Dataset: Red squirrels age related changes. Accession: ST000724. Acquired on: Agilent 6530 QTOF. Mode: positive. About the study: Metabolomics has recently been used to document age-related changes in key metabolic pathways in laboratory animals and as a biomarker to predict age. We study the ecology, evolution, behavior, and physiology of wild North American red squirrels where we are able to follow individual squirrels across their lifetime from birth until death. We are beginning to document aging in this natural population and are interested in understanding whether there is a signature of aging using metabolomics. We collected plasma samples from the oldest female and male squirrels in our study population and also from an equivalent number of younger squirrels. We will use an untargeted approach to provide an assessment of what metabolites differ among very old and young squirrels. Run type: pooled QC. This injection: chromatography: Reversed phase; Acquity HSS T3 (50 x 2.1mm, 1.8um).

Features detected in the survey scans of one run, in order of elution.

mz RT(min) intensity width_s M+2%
848.575 22.75 7.3e3 3 -
374.326 22.75 6.8e3 3 -
676.451 22.75 6.7e3 3 -
675.483 22.75 6.2e3 2 -
104.107 22.75 5.6e3 5 -
828.536 22.75 4.6e3 4 -
598.302 22.75 4.2e3 2 -
694.462 22.75 4.2e3 3 -
712.429 22.75 4.1e3 4 -
695.456 22.75 3.7e3 3 -
830.548 22.75 2.9e3 4 -
688.450 22.75 2.6e3 4 -
831.528 22.75 2.6e3 4 -
851.534 22.75 2.5e3 4 -
882.527 22.75 2.4e3 4 -
530.366 22.76 1.3e4 3 -
542.326 22.76 9.3e3 3 -
309.241 22.76 9.2e3 4 -
698.440 22.76 8.1e3 3 -
455.321 22.76 7.8e3 4 -
718.446 22.76 7.3e3 4 34
519.342 22.76 6.2e3 2 -
856.568 22.76 5.8e3 7 -
520.341 22.76 5.8e3 8 -
629.440 22.76 5.5e3 5 -
556.852 22.76 4.9e3 3 -
532.352 22.76 4.9e3 3 -
648.429 22.76 3.6e3 6 -
853.533 22.76 3.4e3 4 -
569.364 22.76 3.4e3 3 -
700.446 22.76 3.2e3 4 -
395.274 22.76 3.1e3 2 -
570.358 22.76 3.1e3 4 -
510.359 22.76 3.0e3 6 -
611.413 22.76 3.0e3 3 -
313.274 22.76 2.8e3 2 -
449.223 22.76 2.7e3 3 -
726.443 22.76 2.7e3 3 76
634.432 22.76 2.5e3 4 -
884.545 22.76 2.4e3 8 -
883.532 22.76 2.3e3 6 -
521.353 22.76 2.3e3 4 -
362.191 22.77 1.4e4 5 -
672.423 22.77 1.1e4 3 -
467.206 22.77 1.0e4 5 -
670.409 22.77 9.7e3 3 -
376.171 22.77 9.2e3 5 -
389.272 22.77 8.5e3 3 -
708.428 22.77 7.4e3 4 -
330.166 22.77 7.0e3 4 -
434.790 22.77 6.8e3 4 -
263.236 22.77 5.9e3 5 -
509.349 22.77 5.9e3 3 -
704.448 22.77 5.3e3 3 -
443.314 22.77 5.1e3 10 -
868.564 22.77 4.8e3 4 -
294.671 22.77 4.7e3 4 -
610.406 22.77 4.5e3 4 -
650.439 22.77 4.4e3 3 -
640.369 22.77 4.1e3 3 -
271.242 22.77 3.6e3 3 -
475.337 22.77 3.5e3 9 -
566.336 22.77 3.5e3 4 -
551.616 22.77 3.3e3 4 -
605.439 22.77 3.3e3 3 -
479.342 22.77 3.0e3 7 -
678.461 22.77 3.0e3 3 -
710.440 22.77 2.9e3 4 -
674.439 22.77 2.8e3 4 -
649.443 22.77 2.4e3 10 -
613.435 22.77 2.3e3 5 -
603.420 22.77 2.3e3 5 -
335.167 22.78 1.3e4 5 -
622.391 22.78 1.0e4 3 -
477.356 22.78 8.4e3 4 -
631.450 22.78 6.9e3 10 -
702.440 22.78 5.5e3 5 -
341.164 22.78 5.1e3 5 -
365.200 22.78 4.7e3 5 -
316.232 22.78 3.9e3 6 -
360.221 22.78 3.7e3 4 -
334.171 22.78 3.4e3 5 -
449.327 22.78 2.3e3 4 -
445.225 22.78 2.3e3 10 -
160.101 22.79 8.0e3 4 -
180.614 22.79 4.5e3 4 -
621.416 22.79 3.1e3 4 -
428.791 22.80 8.8e3 5 -
365.267 22.80 4.7e3 4 -
323.253 22.80 3.7e3 5 -
702.540 22.80 2.5e3 5 -
413.324 22.80 1.2e4 3 -
366.192 22.80 5.8e3 6 -
721.506 22.80 4.6e3 3 -
445.324 22.80 3.4e3 4 -
627.430 22.80 3.2e3 4 -
809.559 22.80 2.8e3 2 -
680.449 22.80 2.6e3 5 -
430.181 22.80 2.3e3 5 -
444.298 22.80 2.3e3 3 -
